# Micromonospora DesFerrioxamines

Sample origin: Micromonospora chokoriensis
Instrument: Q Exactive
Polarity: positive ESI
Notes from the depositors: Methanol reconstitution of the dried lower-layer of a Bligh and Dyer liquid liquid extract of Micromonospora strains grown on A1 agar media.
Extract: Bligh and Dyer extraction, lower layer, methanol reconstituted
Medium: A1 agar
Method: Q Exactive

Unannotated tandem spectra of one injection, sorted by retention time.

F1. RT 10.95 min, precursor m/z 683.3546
293.1335 7.8%
337.1586 28.6%
359.0291 4.8%
369.1847 11.3%
381.1855 5.7%
413.2118 13.8%
569.4028 8.2%
578.2767 2.4%
651.3296 19.4%
683.3553 100.0%

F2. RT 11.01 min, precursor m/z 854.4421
313.0841 12.5%
454.1513 47.8%
457.4002 12.3%
472.1631 42.5%
537.2864 12.3%
554.1688 14.3%
554.3124 81.2%
636.3185 100.0%
754.4252 12.7%
854.4461 55.9%

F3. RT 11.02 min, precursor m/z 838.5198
192.7863 5.9%
265.8733 5.7%
454.1518 11.2%
463.0636 5.7%
550.3249 5.8%
554.2488 6.5%
638.4069 10.0%
689.9828 5.9%
723.1616 5.9%
838.5215 100.0%

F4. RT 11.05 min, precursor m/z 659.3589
163.0726 31.6%
177.0883 86.9%
207.0989 100.0%
208.1032 4.0%
239.1250 33.0%
253.1406 12.5%
269.1357 24.2%
283.1513 76.6%
284.1547 4.5%
315.1766 4.2%

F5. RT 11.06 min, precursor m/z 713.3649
201.1234 4.3%
337.1586 100.0%
338.1624 5.6%
369.1849 59.9%
370.1887 2.3%
413.2140 2.3%
651.3286 50.9%
652.3327 7.4%
683.3562 6.6%
713.3667 7.0%

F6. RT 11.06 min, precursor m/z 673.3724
177.0884 81.3%
207.0990 100.0%
208.1025 4.2%
253.1412 5.7%
269.1354 10.0%
283.1514 78.4%
284.1548 3.6%
329.1938 4.2%
331.1301 11.3%
387.1916 2.9%

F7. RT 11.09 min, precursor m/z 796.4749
249.2507 4.4%
291.9944 4.7%
355.1414 5.1%
451.3864 4.5%
454.1497 7.5%
455.4646 5.7%
596.3583 21.0%
678.3628 7.2%
728.1708 4.7%
796.4736 100.0%

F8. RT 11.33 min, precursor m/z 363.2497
345.2396 0.7%
363.2496 100.0%

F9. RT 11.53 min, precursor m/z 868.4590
437.1214 14.8%
437.1484 30.5%
454.1512 41.7%
472.1613 43.8%
551.2981 17.1%
568.3290 81.7%
622.3374 15.4%
650.3336 100.0%
768.4410 36.4%
868.4615 94.0%

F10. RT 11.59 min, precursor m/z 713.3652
201.1233 10.4%
337.1589 100.0%
338.1629 9.9%
367.1694 74.0%
368.1723 6.2%
369.1849 35.8%
370.1901 3.0%
399.1971 7.9%
437.1946 2.2%
515.4161 2.5%

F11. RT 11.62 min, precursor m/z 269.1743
86.0963 11.4%
108.0447 3.0%
209.1536 3.3%
227.1393 8.5%
227.1753 59.4%
228.1786 18.2%
228.2321 100.0%
229.1334 4.3%
229.2357 3.4%
269.1731 8.1%

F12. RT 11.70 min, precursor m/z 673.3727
177.0882 90.4%
178.0918 3.4%
207.0987 100.0%
208.1025 4.2%
253.1406 6.0%
269.1354 9.7%
283.1510 74.1%
284.1544 4.5%
329.1923 3.1%
331.1289 3.8%

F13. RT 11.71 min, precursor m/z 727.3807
89.9667 2.3%
337.1590 30.9%
369.1848 8.1%
381.1855 14.6%
383.2011 3.0%
413.2114 25.5%
455.4641 2.3%
522.8035 2.3%
695.3582 3.7%
727.3810 100.0%

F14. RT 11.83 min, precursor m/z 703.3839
177.0884 76.3%
178.0916 3.1%
193.0834 2.9%
207.0989 100.0%
253.1408 7.5%
269.1356 19.2%
283.1513 95.8%
284.1552 5.2%
301.1618 5.3%
329.1929 21.3%

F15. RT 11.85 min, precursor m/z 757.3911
201.1232 100.0%
319.2339 37.0%
337.1579 46.2%
381.1855 27.4%
401.2392 37.6%
413.2125 19.1%
439.3528 35.4%
443.2232 24.3%
695.3525 23.2%
757.3920 92.2%

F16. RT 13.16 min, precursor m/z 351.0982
89.9667 75.8%
89.9695 59.0%
97.8703 59.7%
113.8647 100.0%
205.8331 62.3%
240.1240 63.1%
255.1541 56.3%
282.7064 67.0%
310.2346 98.7%
319.9295 70.9%

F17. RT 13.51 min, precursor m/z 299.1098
72.8753 1.4%
89.9701 1.5%
113.8692 1.7%
199.0730 1.9%
218.0771 1.4%
225.2089 1.4%
258.2788 1.8%
259.1278 1.6%
271.0800 2.5%
299.1101 100.0%

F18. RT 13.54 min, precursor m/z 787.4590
113.8682 5.5%
125.9432 3.7%
149.8263 3.8%
177.1631 4.3%
184.0737 38.5%
192.8768 3.7%
214.1306 3.7%
363.9793 4.3%
745.2350 4.5%
787.4593 100.0%

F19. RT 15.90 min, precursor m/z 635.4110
89.0598 2.3%
89.9699 1.5%
133.0862 2.3%
263.9634 1.8%
325.0635 1.4%
451.1897 1.9%
455.4873 1.8%
463.2007 2.8%
555.0799 1.5%
635.4126 100.0%

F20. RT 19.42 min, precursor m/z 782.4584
90.9767 10.2%
158.9642 9.9%
207.9980 30.1%
226.9514 40.3%
245.0870 15.2%
306.8942 21.4%
454.1508 7.1%
582.3436 14.1%
664.3488 8.2%
782.4599 100.0%

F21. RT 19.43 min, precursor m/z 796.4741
226.9512 3.1%
245.0874 3.8%
355.1421 4.3%
454.1519 4.0%
455.4706 3.4%
479.2577 4.0%
596.3604 18.5%
597.3607 4.3%
678.3627 11.0%
796.4752 100.0%

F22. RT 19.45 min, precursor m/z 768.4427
455.4812 8.9%
469.2375 10.9%
479.2435 6.6%
568.3299 20.6%
595.5361 7.3%
650.3350 8.2%
735.0406 7.8%
751.4152 7.0%
753.4231 7.1%
768.4443 100.0%

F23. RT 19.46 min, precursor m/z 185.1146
102.9543 37.1%
103.9555 18.2%
118.9674 11.5%
119.9672 7.7%
120.9649 91.9%
121.9660 23.1%
130.9604 8.4%
143.9809 100.0%
144.9820 18.4%
185.1148 56.6%

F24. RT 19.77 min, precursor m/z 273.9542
187.0276 7.5%
191.9409 5.2%
205.0747 25.6%
209.9515 8.6%
210.9503 12.1%
214.9176 6.1%
223.0854 6.6%
232.9281 10.6%
233.0695 100.0%
251.0803 15.2%
